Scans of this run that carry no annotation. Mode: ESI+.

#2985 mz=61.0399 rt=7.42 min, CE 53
#mz  RelativeIntensity
54.4650  0.02
54.8640  0.02
56.8292  0.02
59.4998  0.02
61.0400  1.00

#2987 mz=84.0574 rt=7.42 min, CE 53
#mz  RelativeIntensity
53.0025  1.00
56.0499  0.86

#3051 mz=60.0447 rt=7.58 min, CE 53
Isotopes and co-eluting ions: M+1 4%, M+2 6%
#mz  RelativeIntensity
60.0447  0.23
60.0811  1.00

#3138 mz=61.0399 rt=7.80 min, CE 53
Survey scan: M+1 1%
#mz  RelativeIntensity
61.0400  1.00
61.0782  0.02
61.0845  0.09
61.0871  0.01

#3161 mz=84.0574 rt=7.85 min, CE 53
#mz  RelativeIntensity
53.0024  0.39
56.0498  1.00
80.8751  0.37

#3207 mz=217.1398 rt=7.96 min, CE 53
#mz  RelativeIntensity
57.0523  0.04
60.0576  0.03
72.0807  0.04
85.0744  0.18
98.0779  0.08
100.0932  0.04
101.0694  0.14
111.0812  0.63
114.0727  0.07
128.1079  0.07
129.1048  1.00
140.0798  0.10
158.0901  0.04
170.1309  0.11
176.1141  0.07
217.1400  0.62

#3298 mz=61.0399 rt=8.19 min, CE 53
#mz  RelativeIntensity
54.3093  0.04
61.0400  1.00

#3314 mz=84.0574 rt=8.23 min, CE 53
#mz  RelativeIntensity
51.5741  1.00

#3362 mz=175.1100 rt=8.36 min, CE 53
#mz  RelativeIntensity
97.0741  0.06
100.0659  0.09
101.0691  0.05
110.0779  0.41
111.0814  0.04
128.1013  1.00
129.1048  0.09
175.1109  0.03

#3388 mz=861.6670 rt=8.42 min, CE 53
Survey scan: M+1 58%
#mz  RelativeIntensity
60.0811  0.45
104.1071  1.00
861.6696  0.31

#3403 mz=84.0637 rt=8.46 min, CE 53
#mz  RelativeIntensity
56.0500  1.00
84.0638  0.60

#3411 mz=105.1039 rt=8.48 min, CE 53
#mz  RelativeIntensity
58.0655  0.18
59.0688  0.26
60.0811  0.70
61.0845  1.00

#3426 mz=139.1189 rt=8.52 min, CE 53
#mz  RelativeIntensity
92.1104  1.00

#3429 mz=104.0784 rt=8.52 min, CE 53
#mz  RelativeIntensity
58.0655  0.27
59.0733  0.06
60.0811  1.00

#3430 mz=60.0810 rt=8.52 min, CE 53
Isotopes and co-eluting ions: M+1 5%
#mz  RelativeIntensity
60.0447  0.11
60.0811  1.00

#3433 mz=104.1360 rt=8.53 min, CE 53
#mz  RelativeIntensity
58.0655  0.25
59.0733  0.05
60.0811  1.00

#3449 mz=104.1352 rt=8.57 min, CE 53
#mz  RelativeIntensity
58.0655  0.25
59.0733  0.06
60.0811  1.00

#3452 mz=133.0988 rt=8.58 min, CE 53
#mz  RelativeIntensity
86.0965  0.21
87.0998  1.00

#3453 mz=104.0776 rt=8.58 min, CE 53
#mz  RelativeIntensity
58.0655  0.25
59.0733  0.05
60.0811  1.00

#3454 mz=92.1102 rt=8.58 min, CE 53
#mz  RelativeIntensity
52.0186  0.19
57.0082  0.12
63.0118  0.11
63.9457  0.13
92.1104  1.00

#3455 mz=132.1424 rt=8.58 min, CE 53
#mz  RelativeIntensity
86.0965  1.00

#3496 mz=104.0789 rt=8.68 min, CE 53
#mz  RelativeIntensity
58.0655  0.27
59.0733  0.05
60.0811  1.00

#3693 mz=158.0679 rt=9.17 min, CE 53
#mz  RelativeIntensity
60.0569  1.00
63.0176  0.11
65.0134  0.74
77.0277  0.03
78.0674  0.06
89.0553  0.03
93.0358  0.06
107.0657  0.17
109.0635  0.06
111.0593  0.45
140.0445  0.33
158.0680  0.11

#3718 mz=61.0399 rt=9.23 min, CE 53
#mz  RelativeIntensity
50.6636  0.04
54.9783  0.05
57.4232  0.04
61.0399  1.00

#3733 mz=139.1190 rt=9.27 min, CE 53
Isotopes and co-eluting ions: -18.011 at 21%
#mz  RelativeIntensity
61.0648  0.03
74.0866  0.13
92.0017  0.05
92.1103  1.00
121.0400  0.03

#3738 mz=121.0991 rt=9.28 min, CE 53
#mz  RelativeIntensity
58.0655  0.12
59.0685  0.17
59.0730  0.09
60.0767  0.13
61.0845  0.03
103.0948  1.00

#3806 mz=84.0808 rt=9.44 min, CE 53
#mz  RelativeIntensity
56.0498  0.34
84.0810  1.00

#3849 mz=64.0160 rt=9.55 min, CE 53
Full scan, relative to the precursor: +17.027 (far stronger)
#mz  RelativeIntensity
53.2441  0.31
64.0184  1.00

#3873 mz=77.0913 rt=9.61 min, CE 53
#mz  RelativeIntensity
57.0523  0.04
59.0680  1.00
60.0569  0.08
61.0647  0.37
77.0913  0.55

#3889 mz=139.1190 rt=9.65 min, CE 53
#mz  RelativeIntensity
74.0870  0.12
92.1103  1.00
121.0399  0.15

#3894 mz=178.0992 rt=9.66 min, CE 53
#mz  RelativeIntensity
106.0733  0.04
115.0544  0.04
116.0577  0.22
118.0608  0.11
131.0684  0.03
133.0844  0.08
134.0559  0.03
137.0460  0.06
144.0766  0.03
160.0730  0.07
161.0794  1.00

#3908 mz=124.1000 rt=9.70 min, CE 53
#mz  RelativeIntensity
59.0680  0.32
61.0647  0.06
77.0914  1.00

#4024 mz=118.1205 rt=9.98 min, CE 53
#mz  RelativeIntensity
58.0655  1.00
59.0733  0.44

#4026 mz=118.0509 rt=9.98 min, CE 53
#mz  RelativeIntensity
58.0655  1.00
59.0733  0.41

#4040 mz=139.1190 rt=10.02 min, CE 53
#mz  RelativeIntensity
66.0421  0.04
74.0866  0.12
92.1103  1.00
94.0656  0.05
95.0684  0.18
97.0481  0.05
111.0633  0.19
139.1194  0.03

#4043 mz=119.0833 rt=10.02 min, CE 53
#mz  RelativeIntensity
58.0655  0.73
59.0688  1.00
59.0732  0.30
60.0767  0.50

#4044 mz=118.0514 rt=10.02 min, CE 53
#mz  RelativeIntensity
58.0655  1.00
59.0733  0.47

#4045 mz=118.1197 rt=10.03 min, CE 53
#mz  RelativeIntensity
58.0655  1.00
59.0733  0.46

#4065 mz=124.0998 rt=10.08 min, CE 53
#mz  RelativeIntensity
59.0680  0.35
61.0647  0.05
77.0913  1.00

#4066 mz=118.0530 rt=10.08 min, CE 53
#mz  RelativeIntensity
58.0655  1.00
59.0733  0.46

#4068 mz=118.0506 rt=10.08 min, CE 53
#mz  RelativeIntensity
58.0655  1.00
59.0733  0.43

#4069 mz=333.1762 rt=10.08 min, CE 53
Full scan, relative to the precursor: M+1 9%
#mz  RelativeIntensity
58.0655  0.34
59.0733  0.17
84.0557  0.05
118.0864  1.00

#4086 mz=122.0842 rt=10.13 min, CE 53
#mz  RelativeIntensity
75.0757  1.00
122.0845  0.18

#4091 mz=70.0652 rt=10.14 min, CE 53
#mz  RelativeIntensity
68.0496  0.02
70.0653  1.00

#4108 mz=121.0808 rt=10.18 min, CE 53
#mz  RelativeIntensity
74.0723  1.00
75.0757  0.19
103.0947  0.03
121.0811  0.20

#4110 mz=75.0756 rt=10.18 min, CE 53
#mz  RelativeIntensity
53.9546  0.01
58.9474  0.01
73.0600  0.02
75.0757  1.00

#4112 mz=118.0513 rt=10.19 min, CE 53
#mz  RelativeIntensity
58.0655  1.00
59.0733  0.47
72.0809  0.04

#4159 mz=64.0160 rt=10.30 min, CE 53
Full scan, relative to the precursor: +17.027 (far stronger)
#mz  RelativeIntensity
52.0433  0.30
64.0183  1.00

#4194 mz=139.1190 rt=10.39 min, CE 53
#mz  RelativeIntensity
61.0647  0.05
74.0868  0.18
92.1103  1.00
139.1196  0.03

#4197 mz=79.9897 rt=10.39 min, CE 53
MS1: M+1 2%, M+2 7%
#mz  RelativeIntensity
51.5189  0.55
53.0220  1.00
53.4648  0.70
53.8608  0.64
59.8209  0.73
61.2863  0.64
65.3605  0.75
71.6396  0.79

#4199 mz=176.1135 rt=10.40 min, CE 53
#mz  RelativeIntensity
73.0842  0.03
98.0780  0.05
101.0694  0.09
111.0811  0.34
118.0865  0.03
129.1048  1.00
176.1143  0.04

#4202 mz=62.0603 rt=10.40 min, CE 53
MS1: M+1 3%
#mz  RelativeIntensity
52.7104  0.05
62.0604  1.00

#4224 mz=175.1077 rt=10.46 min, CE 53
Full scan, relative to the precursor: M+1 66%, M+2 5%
#mz  RelativeIntensity
50.9107  0.04
55.0546  0.13
58.0653  0.05
72.0810  1.00
77.9385  0.05
85.0524  0.10
86.0603  0.20
86.0968  0.17
87.0669  0.05
87.1001  0.09
92.0034  0.09
116.0708  0.28
118.0869  0.24
123.9170  0.06
128.1016  0.08
129.1022  0.35
134.1065  0.06
175.1083  0.10

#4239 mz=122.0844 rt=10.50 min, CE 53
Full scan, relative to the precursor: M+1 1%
#mz  RelativeIntensity
75.0758  1.00
105.0701  0.05
122.0846  0.19

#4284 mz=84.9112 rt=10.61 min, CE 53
#mz  RelativeIntensity
84.9114  1.00

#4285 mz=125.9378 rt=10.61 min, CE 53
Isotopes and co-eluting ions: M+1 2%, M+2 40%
#mz  RelativeIntensity
84.9114  1.00

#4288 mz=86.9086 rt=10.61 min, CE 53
#mz  RelativeIntensity
86.9088  1.00

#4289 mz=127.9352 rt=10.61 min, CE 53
#mz  RelativeIntensity
86.9088  1.00

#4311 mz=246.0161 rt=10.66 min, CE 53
#mz  RelativeIntensity
84.9113  1.00
246.0165  0.04

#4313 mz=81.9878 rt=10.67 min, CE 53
#mz  RelativeIntensity
54.0343  0.43
55.0375  1.00
62.5105  0.30

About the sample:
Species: Mus musculus
MS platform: Thermo Q Exactive Orbitrap
Time: 4 h after injection
Treatment: vehicle (saline)
Material: duodenum intestinal content
This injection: sample source: Intestinal content; treatment group: Vehicle; chromatography: HILIC; Merck SeQuant ZIC-HILIC (150 x 2.1 mm, 5 µm)
Project: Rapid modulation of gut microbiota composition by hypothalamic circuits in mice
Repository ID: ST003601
